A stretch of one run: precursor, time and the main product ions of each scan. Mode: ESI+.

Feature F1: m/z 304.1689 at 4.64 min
[80.0516,15]
[105.0355,37]
[160.9950,19]
[179.0057,44]
[191.0642,14]
[197.0170,77]
[209.0752,11]
[213.0854,11]
[215.0278,100]
[229.0807,12]
[231.0964,30]
[247.0909,23]
[251.1013,16]
[269.1124,70]
[271.1273,16]
[287.1231,85]
[288.1271,10]
[295.0909,12]

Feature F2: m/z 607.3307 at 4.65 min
[247.0907,3]
[261.1162,6]
[269.1128,7]
[287.1233,9]
[351.1942,10]
[365.1440,3]
[366.1490,5]
[367.2182,5]
[369.2040,38]
[370.2082,8]
[387.2151,100]
[388.2182,20]
[607.3306,6]

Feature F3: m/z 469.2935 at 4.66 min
[105.0356,4]
[197.0154,5]
[215.0280,7]
[233.0839,20]
[245.1189,4]
[247.0909,6]
[261.1158,100]
[262.1203,13]
[269.1126,13]
[287.1237,19]
[295.1633,4]
[351.1899,10]
[369.2028,19]
[387.2145,30]
[388.2191,6]
[449.1936,6]
[467.2418,5]
[467.2753,10]

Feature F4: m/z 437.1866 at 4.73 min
[175.1150,5]
[235.1379,10]
[317.1437,3]
[377.1656,9]
[435.1721,100]
[435.2803,12]
[437.1835,7]

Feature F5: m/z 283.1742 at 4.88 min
[79.0557,7]
[105.0353,16]
[107.0505,100]
[107.0878,7]
[108.0553,8]
[121.0677,6]
[121.1032,5]
[137.0986,5]
[147.0844,7]
[189.0483,14]
[203.0580,6]
[209.0647,7]
[215.0257,11]
[215.0630,6]
[217.0778,7]
[227.0652,8]
[245.0753,13]
[281.1792,6]

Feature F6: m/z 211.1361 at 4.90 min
[77.0391,6]
[79.0548,3]
[95.0506,12]
[105.0353,100]
[105.0712,4]
[106.0385,6]
[149.0616,57]

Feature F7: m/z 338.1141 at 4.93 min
[105.0354,47]
[119.0880,29]
[149.0618,55]
[150.1307,26]
[179.0051,26]
[197.0140,45]
[215.0254,46]
[217.0765,28]
[229.0770,45]
[235.0919,26]
[247.0892,80]
[267.0939,23]
[285.1033,56]
[318.2490,32]
[335.1941,26]
[336.1920,67]
[336.2616,29]
[338.1144,100]

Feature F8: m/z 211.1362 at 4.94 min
[77.0388,9]
[81.0352,5]
[81.0723,3]
[83.0511,3]
[91.0536,4]
[95.0502,13]
[105.0353,100]
[105.0711,6]
[106.0386,9]
[119.0866,3]
[149.0618,47]

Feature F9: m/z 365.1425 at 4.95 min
[95.0493,14]
[125.0977,12]
[149.0613,15]
[197.0145,17]
[215.0268,22]
[229.0798,43]
[235.0930,21]
[245.0766,14]
[247.0885,80]
[259.0903,15]
[267.0913,18]
[285.1056,76]
[307.1925,13]
[321.2623,14]
[349.1984,12]
[363.1872,40]
[363.2195,100]
[365.1423,91]

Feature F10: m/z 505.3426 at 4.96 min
[125.0978,2]
[181.1237,2]
[189.1157,2]
[209.1183,2]
[227.1317,7]
[233.0825,6]
[245.1423,2]
[247.0903,3]
[261.1155,5]
[265.1448,3]
[267.1609,6]
[283.1602,2]
[285.1050,5]
[301.1692,1]
[471.2688,2]
[502.2921,2]
[503.3093,11]
[505.3432,100]

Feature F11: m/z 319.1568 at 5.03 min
[91.0562,2]
[105.0329,5]
[107.0849,2]
[119.0878,3]
[149.0598,3]
[150.0656,3]
[179.0029,3]
[197.0153,3]
[197.1189,12]
[211.0752,5]
[215.0224,4]
[217.0801,3]
[235.0870,3]
[247.0902,6]
[263.0839,3]
[317.1797,3]
[317.2285,4]
[319.1570,100]

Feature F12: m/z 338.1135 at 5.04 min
[105.0361,50]
[109.0666,34]
[149.0630,35]
[163.0778,36]
[196.0805,39]
[197.0157,100]
[211.0765,75]
[215.0281,75]
[245.0760,32]
[276.2004,67]
[289.1335,48]
[290.2190,33]
[294.2102,51]
[318.1398,40]
[336.1878,65]
[336.2330,70]
[336.2549,78]
[338.1139,78]

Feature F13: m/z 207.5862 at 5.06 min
[105.0345,51]
[143.0278,25]
[146.0309,12]
[149.0623,25]
[152.0329,100]
[153.0374,9]
[161.0381,31]
[165.0716,18]
[169.0623,22]
[174.9883,22]
[176.0535,12]
[178.0678,13]
[181.0656,21]
[185.0576,40]
[187.0289,10]
[194.0726,12]
[196.0777,19]
[197.0159,12]

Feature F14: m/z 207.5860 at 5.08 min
[105.0356,35]
[121.0305,20]
[143.0283,16]
[146.0328,9]
[149.0612,26]
[151.0090,8]
[152.0333,100]
[161.0371,32]
[169.0601,12]
[174.9848,14]
[179.0061,9]
[181.0655,16]
[184.9713,8]
[185.0572,14]
[187.0734,12]
[194.0753,14]
[196.0772,10]
[197.0147,18]

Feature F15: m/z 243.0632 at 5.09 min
[77.0406,17]
[95.0511,30]
[100.9922,17]
[105.0352,100]
[119.0041,23]
[145.0188,21]
[163.0298,41]
[171.0331,13]
[181.0398,38]
[189.0441,29]
[197.0136,21]
[203.0623,17]
[215.0269,42]
[215.0627,14]
[227.0621,17]
[229.0778,13]
[237.1019,14]
[241.0796,15]

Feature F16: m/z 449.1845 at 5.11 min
[105.0347,19]
[121.1029,6]
[125.0974,7]
[139.1138,8]
[149.0254,31]
[149.0617,100]
[150.0652,9]
[189.1143,5]
[203.1304,5]
[227.1303,12]
[229.0708,18]
[241.1465,10]
[259.1573,6]
[327.1458,19]
[429.2546,5]
[447.2462,12]
[447.2775,23]
[449.1852,91]

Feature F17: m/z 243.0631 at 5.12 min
[77.0397,20]
[95.0498,14]
[100.9913,18]
[105.0340,100]
[106.0382,15]
[119.0018,24]
[131.0040,16]
[137.0137,20]
[145.0185,18]
[163.0309,38]
[171.0351,11]
[179.0046,24]
[181.0408,29]
[189.0470,17]
[197.0140,35]
[215.0269,34]
[227.0601,11]
[237.1057,14]

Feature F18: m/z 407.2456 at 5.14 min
[105.0347,5]
[107.0841,3]
[109.1020,3]
[125.0989,5]
[133.1014,3]
[149.0616,3]
[159.0472,3]
[159.1179,3]
[183.0703,3]
[215.0233,4]
[219.0943,3]
[237.1037,11]
[243.0620,7]
[247.0925,3]
[267.0613,3]
[387.2105,5]
[405.2303,48]
[407.2451,100]

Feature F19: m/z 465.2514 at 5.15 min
[105.0351,8]
[149.0243,12]
[149.0605,36]
[233.0823,14]
[245.0800,38]
[246.0854,8]
[249.1113,10]
[261.1116,11]
[277.0709,9]
[347.1176,10]
[367.1817,8]
[403.1795,8]
[462.2548,10]
[462.2978,8]
[462.3293,8]
[463.2011,46]
[463.2685,67]
[465.2539,100]

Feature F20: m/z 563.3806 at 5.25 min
[125.0963,1]
[165.0910,1]
[227.1287,1]
[233.0796,1]
[251.1264,1]
[261.1135,2]
[323.1852,1]
[335.1876,1]
[337.1092,1]
[351.1834,1]
[353.1042,3]
[353.1987,1]
[354.1078,1]
[447.2762,1]
[505.3184,1]
[560.3306,1]
[561.3456,8]
[563.3813,100]

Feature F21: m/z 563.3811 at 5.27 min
[125.0960,1]
[189.1132,1]
[227.1291,1]
[261.1129,3]
[262.1170,1]
[267.1595,1]
[323.1859,2]
[337.1071,1]
[351.1832,1]
[353.2007,1]
[447.2763,1]
[560.3347,1]
[561.3448,9]
[563.3809,100]

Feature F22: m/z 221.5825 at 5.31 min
[91.0550,10]
[107.0498,23]
[109.0659,8]
[120.0162,9]
[121.0325,16]
[129.0209,11]
[147.0437,16]
[149.0242,100]
[159.0391,12]
[162.0668,9]
[163.0258,8]
[164.0327,39]
[165.0719,11]
[173.0369,13]
[176.9822,21]
[178.0792,13]
[207.0878,10]
[217.0740,9]

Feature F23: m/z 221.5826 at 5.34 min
[105.0462,11]
[105.0702,17]
[107.0492,13]
[109.0241,18]
[120.0189,11]
[121.0283,10]
[129.0221,12]
[147.0438,15]
[149.0240,100]
[155.0301,10]
[159.0250,11]
[162.0675,17]
[164.0320,37]
[173.0381,22]
[174.9872,15]
[176.9805,11]
[185.0517,10]
[207.0808,9]

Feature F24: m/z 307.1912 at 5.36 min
[105.0702,20]
[107.0491,40]
[119.0497,21]
[130.0414,24]
[131.0496,26]
[133.0654,47]
[137.0607,60]
[147.0450,85]
[161.0603,30]
[162.0685,100]
[179.0864,30]
[207.0819,59]
[219.0563,20]
[229.0870,23]
[235.0774,92]
[252.0778,21]
[267.1042,19]
[307.1915,21]

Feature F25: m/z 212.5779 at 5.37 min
[77.0391,4]
[84.9596,7]
[91.0564,4]
[95.0491,12]
[105.0341,100]
[106.0372,15]
[110.9775,4]
[126.9707,4]
[131.0011,3]
[137.0267,3]
[146.9972,3]
[149.0604,49]
[150.0654,8]
[175.0321,3]
[193.0413,3]

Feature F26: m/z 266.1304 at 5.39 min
[105.0337,14]
[110.9771,14]
[126.9706,23]
[128.9855,38]
[140.0046,18]
[144.9814,13]
[146.9978,31]
[149.0472,22]
[167.0632,18]
[183.0342,16]
[190.9884,22]
[201.0456,29]
[205.0380,18]
[208.9977,18]
[215.0249,19]
[219.0556,100]
[237.0666,62]
[249.1475,41]

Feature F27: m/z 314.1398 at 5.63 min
[81.0698,6]
[95.0488,4]
[95.0849,13]
[105.0335,41]
[107.0860,5]
[109.0999,5]
[119.0857,5]
[133.0993,4]
[135.1182,4]
[149.0595,100]
[150.0641,9]
[209.0510,4]
[213.0441,5]
[227.0595,6]
[231.0571,8]
[245.0698,17]
[249.0677,5]
[263.0816,11]

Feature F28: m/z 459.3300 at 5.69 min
[105.0315,2]
[109.1004,2]
[125.0937,2]
[227.1174,2]
[229.0804,2]
[233.0767,6]
[235.0855,2]
[245.0713,5]
[247.0849,2]
[261.1067,5]
[263.0795,4]
[301.0949,2]
[369.1913,2]
[431.2322,2]
[441.3117,2]
[457.2583,8]
[457.3130,30]
[459.3299,100]

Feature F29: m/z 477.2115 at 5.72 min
[105.0330,21]
[149.0219,19]
[161.0361,14]
[163.0746,39]
[165.0911,8]
[233.0788,13]
[257.1005,23]
[261.1103,9]
[267.1579,10]
[355.1685,32]
[361.1273,22]
[373.2271,11]
[391.2378,7]
[415.1866,23]
[475.2076,32]
[475.2680,30]
[475.3070,22]
[477.2103,100]

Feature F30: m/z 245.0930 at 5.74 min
[91.0539,14]
[98.9752,23]
[105.0706,19]
[107.0856,100]
[110.9741,29]
[116.9865,16]
[119.0850,40]
[123.0392,49]
[128.9869,24]
[132.0428,23]
[135.0795,64]
[143.0007,12]
[146.9967,20]
[154.9984,14]
[158.9956,12]
[215.0211,12]
[227.0610,14]
[228.9763,13]

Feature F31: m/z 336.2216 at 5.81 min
[93.0684,16]
[95.0854,20]
[109.0976,17]
[131.0834,15]
[179.0036,15]
[197.0115,24]
[215.0199,23]
[217.0728,26]
[229.0732,24]
[245.0692,30]
[247.0836,33]
[259.1675,14]
[276.2272,15]
[277.0977,15]
[294.2411,18]
[301.0977,19]
[334.2003,19]
[336.2218,100]

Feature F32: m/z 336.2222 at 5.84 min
[81.0683,14]
[93.0688,18]
[95.0820,15]
[105.0332,49]
[149.0587,23]
[159.0370,13]
[178.9973,14]
[195.0938,13]
[197.0084,20]
[215.0228,26]
[229.0752,19]
[231.0884,21]
[247.0852,62]
[259.1714,14]
[277.0924,13]
[294.2400,19]
[334.2081,19]
[336.2216,100]

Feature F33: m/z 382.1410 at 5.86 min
[93.0698,8]
[125.0965,9]
[135.1163,8]
[149.0943,8]
[176.9967,14]
[195.0056,8]
[213.0372,100]
[214.0401,11]
[229.0707,8]
[243.0983,9]
[259.0927,12]
[285.0995,9]
[293.2110,25]
[335.1472,16]
[337.1696,8]
[355.1793,18]
[356.1847,13]
[379.2473,17]

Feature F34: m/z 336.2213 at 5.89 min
[93.0698,38]
[107.0845,46]
[109.1011,27]
[117.0684,25]
[145.0856,31]
[149.0606,36]
[150.0572,24]
[195.1002,23]
[197.0098,85]
[215.0220,92]
[227.0948,23]
[229.0749,29]
[247.0876,29]
[259.0865,32]
[263.1135,32]
[285.0675,26]
[334.2140,48]
[336.2220,100]

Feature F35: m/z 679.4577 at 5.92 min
[335.2171,3]
[337.1033,26]
[338.1066,6]
[363.1173,5]
[363.2137,2]
[365.1342,32]
[365.1937,5]
[365.2270,6]
[366.1382,7]
[366.1964,1]
[366.2293,1]
[367.1432,1]
[367.2065,3]
[415.2813,4]
[416.2826,1]
[619.2227,1]
[677.4388,4]
[679.4576,100]

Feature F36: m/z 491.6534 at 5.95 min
[105.0325,44]
[106.0360,4]
[149.0585,67]
[150.0619,7]
[179.0003,5]
[197.0108,8]
[215.0211,11]
[267.0526,8]
[285.0627,10]
[334.0948,100]
[335.0977,14]
[345.0625,4]
[371.0783,15]
[372.0818,3]
[389.0888,10]
[475.1042,35]
[476.1075,10]

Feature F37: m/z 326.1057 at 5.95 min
[77.0383,4]
[95.0481,4]
[105.0326,78]
[106.0361,7]
[149.0585,100]
[150.0617,9]
[181.0328,4]
[199.0435,14]
[200.0462,3]
[207.0499,5]
[225.0594,9]
[303.0713,6]

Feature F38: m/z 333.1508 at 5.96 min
[105.0326,35]
[149.0584,100]
[150.0619,12]
[197.0109,5]
[215.0211,8]

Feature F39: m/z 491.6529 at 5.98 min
[105.0324,44]
[106.0357,4]
[149.0583,67]
[150.0617,7]
[179.0003,5]
[197.0106,8]
[215.0211,11]
[267.0523,8]
[285.0626,9]
[334.0946,100]
[335.0971,13]
[345.0627,4]
[371.0782,15]
[389.0882,10]
[475.1041,35]
[476.1072,10]

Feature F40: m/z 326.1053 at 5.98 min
[77.0383,4]
[105.0326,88]
[106.0354,6]
[149.0584,100]
[150.0623,7]
[181.0335,6]
[199.0431,14]
[200.0453,3]
[207.0492,5]
[225.0589,10]
[303.0689,7]

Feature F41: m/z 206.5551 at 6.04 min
[56.9660,4]
[77.0382,14]
[95.0480,15]
[105.0328,100]
[106.0353,6]
[117.0003,8]
[147.9824,4]
[150.9818,4]
[160.9891,23]
[165.9916,4]
[178.9999,52]
[197.0101,76]
[198.0156,6]
[199.0415,4]
[201.0022,3]

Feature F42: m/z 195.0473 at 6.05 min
[56.9648,6]
[77.0369,16]
[95.0480,27]
[105.0333,100]
[107.0497,6]
[117.0000,14]
[135.0410,12]
[160.9902,26]
[165.9889,5]
[179.0002,53]

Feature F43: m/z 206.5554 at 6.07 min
[56.9638,7]
[77.0366,12]
[84.9581,6]
[95.0462,10]
[105.0340,90]
[106.0381,12]
[117.0002,7]
[155.0345,6]
[160.9898,23]
[171.0308,4]
[174.9845,6]
[178.9998,53]
[180.0037,4]
[184.0002,4]
[189.0467,5]
[197.0108,100]
[198.0148,5]
[199.0452,6]

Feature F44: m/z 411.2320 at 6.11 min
[105.0316,3]
[107.0835,2]
[109.0986,2]
[133.0629,4]
[149.0583,4]
[149.1310,2]
[201.1457,2]
[211.0912,2]
[215.0214,3]
[227.0579,3]
[245.0680,3]
[247.0884,2]
[263.0789,3]
[285.1013,2]
[371.2047,2]
[373.2208,2]
[409.2617,3]
[411.2321,100]

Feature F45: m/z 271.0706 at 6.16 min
[95.0473,9]
[105.0321,100]
[106.0359,8]
[137.0120,9]
[145.0155,14]
[149.0576,34]
[160.9902,20]
[163.0264,29]
[178.9988,39]
[181.0361,17]
[197.0095,52]
[215.0201,81]
[216.0243,17]
[217.0778,8]
[245.0300,8]
[245.0704,8]
[263.0387,12]
[267.0522,8]

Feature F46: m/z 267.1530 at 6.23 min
[95.0487,5]
[98.9725,5]
[105.0673,5]
[119.0838,6]
[123.0755,5]
[146.9940,5]
[156.9776,6]
[158.1868,5]
[165.0874,6]
[179.0012,6]
[192.9993,5]
[197.0089,9]
[205.0736,7]
[215.0215,15]
[231.0516,5]
[249.1420,24]
[265.1390,12]
[267.1541,100]

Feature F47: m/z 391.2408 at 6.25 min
[93.0698,2]
[105.0304,2]
[125.0941,3]
[149.0579,11]
[149.0939,2]
[213.0407,3]
[215.0208,2]
[215.0552,4]
[229.0745,3]
[233.0699,7]
[245.0663,4]
[247.0831,6]
[263.0769,4]
[301.0857,2]
[349.1618,3]
[351.1761,3]
[389.2278,9]
[391.2406,100]

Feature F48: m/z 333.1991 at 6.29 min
[105.0319,35]
[109.0991,5]
[149.0576,100]
[150.0598,9]
[179.0009,3]
[229.0750,5]
[247.0835,6]
[249.0612,11]
[331.1746,4]
[333.1990,15]

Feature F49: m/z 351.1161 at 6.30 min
[81.0684,3]
[107.0842,4]
[109.0996,4]
[121.0997,3]
[149.0596,3]
[149.1300,4]
[151.1110,5]
[165.0895,3]
[165.1247,4]
[215.0182,3]
[217.0701,3]
[247.0832,4]
[311.1870,4]
[329.1951,6]
[333.1922,3]
[349.1885,5]
[349.2301,7]
[351.1160,100]

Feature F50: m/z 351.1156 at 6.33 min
[81.0692,3]
[93.0686,6]
[95.0462,3]
[95.0837,4]
[105.0678,3]
[121.0977,3]
[133.0983,3]
[151.1089,9]
[165.0848,4]
[165.1254,5]
[215.0189,4]
[247.0806,3]
[277.1258,3]
[277.2124,3]
[311.1868,9]
[329.1981,6]
[349.1959,6]
[351.1158,100]

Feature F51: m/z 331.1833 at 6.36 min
[91.0514,4]
[105.0316,38]
[119.0466,47]
[149.0567,100]
[150.0604,11]
[163.0725,55]
[164.0756,4]
[215.0194,4]
[329.1902,4]
[331.1843,19]

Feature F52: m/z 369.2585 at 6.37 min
[81.0318,25]
[81.0697,23]
[93.0680,19]
[95.0470,29]
[95.0837,20]
[105.0674,15]
[107.0833,20]
[109.0990,22]
[119.0830,14]
[133.0981,25]
[135.1150,14]
[147.1152,24]
[151.1092,100]
[161.1312,26]
[165.1228,24]
[249.2195,17]
[277.2127,51]
[369.2560,19]

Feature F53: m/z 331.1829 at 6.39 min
[105.0314,39]
[119.0449,3]
[149.0569,100]
[150.0603,11]
[163.0730,5]
[165.0902,5]
[193.1192,6]
[197.0081,3]
[213.0709,3]
[215.0182,3]
[245.0644,4]
[311.1870,9]
[329.1917,5]
[331.1829,81]

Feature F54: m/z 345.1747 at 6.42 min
[105.0311,33]
[106.0378,2]
[158.9771,2]
[163.0727,21]
[164.0801,2]
[173.1285,2]
[176.9903,2]
[197.0105,2]
[209.0671,2]
[215.0397,8]
[228.9735,3]
[233.0500,11]
[245.0681,2]
[289.1130,52]
[290.1158,3]
[341.1033,2]
[343.2169,7]
[345.1756,100]

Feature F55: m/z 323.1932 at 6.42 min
[109.0022,11]
[136.9972,100]
[155.0079,13]
[211.0689,4]

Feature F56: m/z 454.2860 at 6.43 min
[98.9816,5]
[155.0073,16]
[282.2753,11]
[313.2056,4]
[313.2697,100]
[314.2714,25]
[315.2820,3]
[333.1703,3]
[337.2004,8]
[351.1801,14]
[369.1914,15]
[387.1498,4]
[405.1564,8]
[406.1542,4]
[451.2250,6]
[451.2968,5]
[452.2335,3]
[452.2708,4]

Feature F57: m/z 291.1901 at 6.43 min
[93.0690,10]
[95.0842,9]
[109.0992,10]
[121.0997,9]
[131.0820,7]
[133.1006,11]
[145.0989,9]
[147.1163,9]
[151.1086,18]
[154.9405,11]
[165.0876,100]
[166.0924,19]
[193.1190,15]
[197.0084,9]
[215.0198,10]
[227.0552,7]
[245.0715,9]
[291.1907,8]

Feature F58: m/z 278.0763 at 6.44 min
[95.0472,9]
[105.0313,100]
[106.0338,8]
[113.0563,9]
[118.9987,12]
[137.0080,12]
[145.0137,16]
[149.0578,39]
[160.9884,25]
[161.0086,7]
[163.0255,34]
[167.0839,10]
[178.9987,48]
[181.0345,25]
[197.0083,61]
[215.0186,80]
[234.9476,7]
[267.0490,13]

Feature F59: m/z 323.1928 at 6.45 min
[109.0025,11]
[136.9971,100]
[155.0075,13]
[211.0683,3]

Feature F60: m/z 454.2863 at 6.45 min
[155.0083,17]
[282.2744,18]
[283.2760,3]
[313.2686,100]
[314.2725,19]
[337.1991,3]
[369.1866,6]
[451.2223,3]
[451.2915,3]

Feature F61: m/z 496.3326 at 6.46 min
[86.0947,6]
[104.1045,22]
[124.9976,6]
[149.0573,4]
[184.0700,100]
[185.0737,7]
[261.1060,3]
[313.2699,6]
[478.3232,4]
[496.3314,20]

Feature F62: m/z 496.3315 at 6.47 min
[86.0942,5]
[104.1046,26]
[124.9972,7]
[184.0700,100]
[185.0734,6]
[261.1055,5]
[313.2687,5]
[496.3328,20]

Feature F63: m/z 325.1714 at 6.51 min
[95.0828,4]
[98.9819,38]
[105.0313,19]
[109.0977,5]
[110.9827,15]
[136.9975,17]
[138.9761,64]
[149.0589,5]
[156.9868,100]
[160.9887,8]
[163.0725,7]
[167.0845,4]
[179.0008,7]
[197.0075,19]
[213.0472,13]
[215.0190,34]
[223.0710,6]
[323.1773,9]

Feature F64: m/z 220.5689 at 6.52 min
[77.0367,11]
[95.0476,13]
[105.0318,80]
[106.0337,8]
[116.9985,11]
[150.9802,5]
[160.9881,17]
[168.9917,4]
[178.9985,37]
[180.0011,5]
[197.0087,76]
[198.0095,5]
[199.0446,5]
[215.0186,100]
[216.0207,8]
[217.0710,3]
[219.0080,4]

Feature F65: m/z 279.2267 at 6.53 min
[67.0530,21]
[81.0680,74]
[93.0679,23]
[95.0836,68]
[105.0422,12]
[107.0829,13]
[109.0975,25]
[121.0991,14]
[131.0840,15]
[133.0978,9]
[135.1161,19]
[145.0974,10]
[149.0947,14]
[149.1296,15]
[160.9878,22]
[178.9985,52]
[197.0079,91]
[215.0177,100]

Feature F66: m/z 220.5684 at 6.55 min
[77.0373,11]
[95.0474,16]
[105.0310,74]
[106.0341,5]
[150.9793,4]
[160.9877,23]
[176.9785,3]
[178.9979,43]
[180.0005,3]
[197.0081,64]
[215.0179,100]
[216.0224,6]

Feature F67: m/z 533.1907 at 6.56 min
[105.0310,81]
[106.0341,7]
[163.0716,73]
[164.0748,8]
[178.9985,6]
[197.0082,7]
[215.0201,12]
[341.0642,4]
[359.0752,4]
[362.1208,67]
[363.1233,11]
[399.1029,9]
[503.1289,100]
[504.1302,27]
[505.1307,7]
[521.1375,13]
[522.1462,5]
[531.3507,31]

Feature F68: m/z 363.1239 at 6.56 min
[95.0462,4]
[105.0310,100]
[106.0342,13]
[160.9870,4]
[163.0720,45]
[164.0749,13]
[178.9983,9]
[197.0079,13]
[215.0180,23]

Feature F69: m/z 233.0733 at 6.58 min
[77.0373,7]
[95.0463,10]
[105.0314,64]
[106.0353,6]
[116.9983,3]
[160.9878,17]
[178.9976,38]
[179.9994,4]
[197.0075,69]
[198.0112,7]
[215.0177,100]
[216.0215,8]

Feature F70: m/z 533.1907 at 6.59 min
[105.0309,93]
[106.0342,8]
[163.0717,77]
[164.0749,9]
[178.9977,3]
[197.0076,8]
[215.0184,11]
[359.0734,4]
[362.1207,93]
[363.1234,11]
[399.1047,10]
[503.1277,100]
[504.1312,33]
[505.1338,7]
[521.1378,11]
[522.1410,4]
[531.3511,12]

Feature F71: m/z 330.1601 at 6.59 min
[81.0677,6]
[95.0820,5]
[105.0308,81]
[106.0346,4]
[149.0562,100]
[150.0594,9]
[160.9867,8]
[163.0728,8]
[178.9979,18]
[197.0078,28]
[198.0104,4]
[199.0611,4]
[215.0178,41]
[217.0699,7]
[255.0497,4]
[283.1209,6]
[295.0769,5]
[311.1797,4]

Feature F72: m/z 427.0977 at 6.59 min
[105.0307,100]
[106.0332,6]
[109.0972,5]
[160.9873,12]
[163.0722,50]
[164.0759,4]
[178.9977,28]
[197.0086,41]
[198.0100,4]
[215.0177,66]
[216.0185,4]
[237.0383,7]
[255.0498,7]
[313.0881,5]
[399.1055,16]
[417.1169,7]
[425.2066,6]
[427.0988,59]

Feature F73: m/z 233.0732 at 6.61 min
[77.0370,8]
[95.0468,14]
[105.0312,61]
[106.0359,7]
[116.9973,4]
[160.9873,19]
[178.9979,43]
[197.0077,66]
[198.0113,5]
[215.0181,100]
[216.0230,12]

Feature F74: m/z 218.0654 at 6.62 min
[56.9657,5]
[95.0468,10]
[105.0311,68]
[107.0424,6]
[137.0256,5]
[160.9865,14]
[165.9875,5]
[167.0338,5]
[171.0255,5]
[178.9973,47]
[185.0436,5]
[197.0078,72]
[199.0590,8]
[203.0508,8]
[215.0179,100]
[216.0203,13]

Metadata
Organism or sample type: Homo sapiens
MS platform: impact
Sample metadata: method: C18 RP-UHPLC, positive mode, Bruker Maxis Impact; material: Stool
Study: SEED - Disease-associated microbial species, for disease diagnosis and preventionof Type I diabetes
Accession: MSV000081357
